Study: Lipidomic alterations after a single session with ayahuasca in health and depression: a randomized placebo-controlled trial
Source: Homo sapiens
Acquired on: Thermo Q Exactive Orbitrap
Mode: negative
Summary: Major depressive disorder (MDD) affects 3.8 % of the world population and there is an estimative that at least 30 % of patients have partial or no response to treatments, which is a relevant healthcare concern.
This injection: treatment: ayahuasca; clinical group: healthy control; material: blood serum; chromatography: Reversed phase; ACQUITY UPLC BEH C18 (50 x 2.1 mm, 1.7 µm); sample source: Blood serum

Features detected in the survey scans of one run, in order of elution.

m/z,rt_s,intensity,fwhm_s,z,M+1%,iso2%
356.9770,457,6.7e4,6,-,-,-
358.9499,458,7.2e4,5,-,-,-
169.0170,459,8.5e4,70,-,-,-
255.9606,459,7.6e4,81,-,-,-
204.0265,459,6.9e4,16,-,-,-
330.9471,460,7.1e4,23,-,-,-
249.1497,461,7.5e4,14,-,-,-
217.0862,462,8.2e4,5,-,-,-
231.0874,462,7.9e4,13,-,-,-
490.8730,462,7.4e4,24,-,-,-
568.2262,462,6.9e4,10,-,-,-
435.8613,463,8.0e4,50,-,-,-
136.0166,463,7.7e4,37,-,-,-
513.3026,463,7.2e4,9,-,-,-
225.1133,464,7.2e4,16,-,-,-
465.5751,464,6.7e4,13,-,-,-
315.1815,464,6.6e4,7,-,-,-
245.1031,465,8.3e4,28,-,-,-
257.1762,465,7.7e4,10,-,-,-
184.0979,466,7.2e4,12,-,-,-
149.0608,466,1.1e5,14,-,-,-
376.8914,466,7.3e4,12,-,-,-
192.1393,467,8.9e4,4,-,-,-
343.1763,467,8.8e4,8,-,-,-
494.8279,467,7.4e4,17,-,-,-
290.9061,467,7.3e4,30,-,-,-
442.8667,468,8.8e4,144,-,-,-
153.0922,468,7.9e4,9,-,-,-
142.0121,468,7.1e4,30,-,-,-
298.2471,468,7.1e4,8,-,-,-
218.9634,468,7.0e4,10,-,-,-
352.9490,469,9.8e4,34,-,-,-
430.8357,469,9.7e4,35,-,-,-
112.0016,469,8.8e4,101,-,-,-
165.0409,469,8.6e4,120,-,-,-
406.9364,469,7.5e4,5,-,-,-
221.0668,469,2.1e5,3,-,-,-
278.0007,470,3.1e5,359,-,-,-
141.0624,470,1.2e5,16,-,-,-
572.8050,470,1.2e5,26,-,-,-
580.3626,470,1.0e5,17,-,-,-
475.2541,470,8.3e4,10,-,-,-
255.1240,470,8.0e4,15,-,-,-
287.0448,470,7.8e4,16,-,-,-
563.2750,470,7.5e4,7,-,-,-
229.0446,470,6.9e4,78,-,-,-
139.0231,470,6.7e4,6,-,-,-
328.9591,471,2.3e5,159,-,-,-
234.9758,471,9.8e4,16,-,-,-
141.0246,471,9.7e4,18,-,-,-
345.1920,471,9.1e4,16,-,-,-
234.9287,471,8.4e4,89,-,-,-
301.1658,471,8.3e4,22,-,-,-
237.9505,471,7.7e4,8,-,-,-
211.9314,472,8.1e4,11,-,-,-
396.1463,472,7.7e4,7,-,-,-
459.2607,472,6.7e4,17,-,-,-
435.8611,472,6.7e4,6,-,-,-
385.9706,472,9.5e4,30,-,-,-
433.2083,472,7.0e4,16,-,-,-
316.9247,473,7.5e4,29,-,-,-
226.1451,473,7.1e4,4,-,-,-
141.0113,475,2.4e5,24,-,-,-
350.8505,475,7.4e4,12,-,-,-
538.9993,475,7.3e4,8,-,-,-
157.0506,475,9.0e4,26,-,-,-
343.1762,475,8.4e4,5,-,-,-
203.0299,475,8.2e4,13,-,-,-
255.1239,475,6.9e4,7,-,-,-
512.8385,476,1.4e5,21,-,-,-
131.0615,476,1.0e5,30,-,-,-
332.8840,476,7.5e4,27,-,-,-
549.2597,477,9.4e4,10,-,-,-
123.0564,477,7.1e4,41,-,-,-
406.9366,477,6.8e4,6,-,-,-
116.0799,478,1.1e5,29,-,-,-
213.0155,478,8.6e4,11,-,-,-
175.0974,478,8.5e4,5,-,-,-
289.1293,478,8.0e4,13,-,-,-
534.8213,478,7.9e4,18,-,-,-
343.2124,478,6.8e4,7,-,-,-
141.0115,479,2.4e5,13,-,-,-
200.1738,479,1.3e5,31,-,-,-
216.0045,479,1.0e5,68,-,-,-
569.2228,480,1.3e5,29,-,-,-
301.1294,480,9.2e4,15,-,-,-
259.1553,480,9.1e4,27,-,-,-
599.2154,480,8.9e4,24,-,-,-
345.1555,480,8.8e4,82,-,-,-
415.1978,480,7.3e4,10,-,-,-
184.0980,480,6.8e4,8,-,-,-
171.0201,480,1.2e5,161,-,-,-
209.0044,480,1.0e5,14,-,-,-
202.0294,481,1.8e5,6,-,-,-
300.0807,481,1.5e5,11,-,-,-
111.0201,481,9.3e4,5,-,-,-
298.1566,481,9.2e4,20,-,-,-
229.1080,481,8.8e4,22,-,-,-
403.2337,481,8.7e4,7,-,-,-
183.0331,482,1.5e5,15,-,-,-
431.2283,482,1.4e5,19,-,-,-
271.1190,482,1.2e5,20,-,-,-
472.2843,482,1.1e5,11,-,-,-
625.2368,482,1.1e5,4,-,-,-
357.1918,482,8.7e4,12,-,-,-
345.2284,482,8.3e4,4,-,-,-
341.1965,482,7.0e4,5,-,-,-
215.1653,482,6.7e4,5,-,-,-
842.5920,483,2.6e5,49,-,-,-
816.5763,483,1.4e5,16,-,-,-
257.1032,483,1.3e5,21,-,-,-
173.0819,483,1.3e5,64,-,-,-
778.5868,483,1.2e5,4,-,-,-
313.2386,483,1.2e5,8,-,-,-
449.0988,483,1.1e5,14,-,-,-
641.2615,483,1.1e5,4,-,-,-
532.2864,483,1.0e5,8,-,-,-
129.0194,483,9.1e4,63,-,-,-
239.0958,483,8.7e4,7,-,-,-
376.8912,483,8.6e4,4,-,-,-
314.9154,483,8.2e4,10,-,-,-
345.1919,483,6.9e4,4,-,-,-
126.9872,483,1.0e5,8,-,-,-
241.1810,483,8.6e4,13,-,-,-
301.1656,483,8.0e4,10,-,-,-
437.0255,484,9.6e4,10,-,-,-
686.5689,485,3.8e5,48,-,-,-
762.5852,485,1.8e5,30,-,-,-
248.0800,485,1.7e5,10,-,-,-
363.2025,485,9.7e4,7,-,-,-
425.0540,485,9.7e4,7,-,-,-
487.2097,485,9.6e4,9,-,-,-
301.0778,486,1.1e5,31,-,-,-
149.0607,486,1.0e5,7,-,-,-
371.2078,486,1.0e5,9,-,-,-
229.1444,486,9.3e4,11,-,-,-
371.1708,486,8.8e4,22,-,-,-
331.1765,486,8.6e4,26,-,-,-
142.0121,486,8.0e4,12,-,-,-
520.2414,486,4.2e5,50,-,-,-
118.0412,486,1.4e5,15,-,-,-
327.2541,486,1.1e5,22,-,-,-
659.5501,487,3.2e5,22,1,44,-
387.2031,487,1.4e5,28,-,-,-
140.9734,487,1.3e5,10,-,-,-
276.9433,487,1.3e5,25,-,-,-
685.6001,487,1.2e5,13,-,-,-
403.1968,487,1.0e5,23,-,-,-
283.1917,487,9.2e4,30,-,-,-
431.0301,487,8.1e4,7,-,-,-
567.2244,488,2.4e5,19,-,-,-
465.0335,488,1.6e5,12,-,-,-
217.1081,488,1.2e5,22,-,-,-
187.1340,488,1.1e5,19,-,-,-
125.0431,488,1.0e5,20,-,-,-
256.9460,488,9.6e4,5,-,-,-
592.3213,488,9.6e4,12,-,-,-
312.2988,488,8.9e4,7,-,-,-
226.1449,488,8.7e4,10,-,-,-
415.1978,488,7.9e4,4,-,-,-
225.1498,488,6.7e4,6,-,-,-
347.1713,489,1.1e5,8,-,-,-
314.9806,489,9.7e4,7,-,-,-
216.9890,489,9.6e4,27,-,-,-
389.1818,489,9.5e4,7,-,-,-
588.3081,489,9.0e4,6,-,-,-
275.0265,489,8.2e4,11,-,-,-
253.1447,489,7.9e4,7,-,-,-
141.0112,489,2.5e5,10,-,-,-
465.0469,489,2.1e5,13,-,-,-
141.0627,489,1.2e5,4,-,-,-
285.2073,489,1.2e5,34,-,-,-
203.9907,489,1.1e5,16,-,-,-
157.0058,489,9.5e4,6,-,-,-
200.9452,489,9.5e4,10,-,-,-
761.5816,490,3.4e5,29,-,-,-
468.2469,490,2.2e5,16,-,-,-
681.5791,490,1.2e5,8,-,-,-
378.0591,490,1.0e5,6,-,-,-
131.0713,490,8.9e4,9,-,-,-
249.1497,490,8.4e4,9,-,-,-
327.1806,491,1.3e5,27,-,-,-
452.0732,491,1.2e5,19,-,-,-
291.0078,491,1.1e5,13,-,-,-
112.9824,491,1.0e5,7,-,-,-
543.3211,491,9.8e4,7,-,-,-
597.2182,492,2.3e5,49,-,-,-
192.1395,492,1.5e5,18,-,-,-
112.0016,492,1.3e5,16,-,-,-
201.0769,492,1.1e5,30,-,-,-
203.0295,492,1.1e5,21,-,-,-
299.1864,492,1.1e5,4,-,-,-
127.0765,492,8.7e4,13,-,-,-
270.2523,492,1.2e5,27,-,-,-
284.0300,492,1.2e5,4,-,-,-
375.1663,492,8.5e4,22,-,-,-
209.0045,492,8.4e4,7,-,-,-
343.1763,493,1.2e5,6,-,-,-
264.9463,493,1.0e5,7,-,-,-
447.3347,493,9.6e4,4,-,-,-
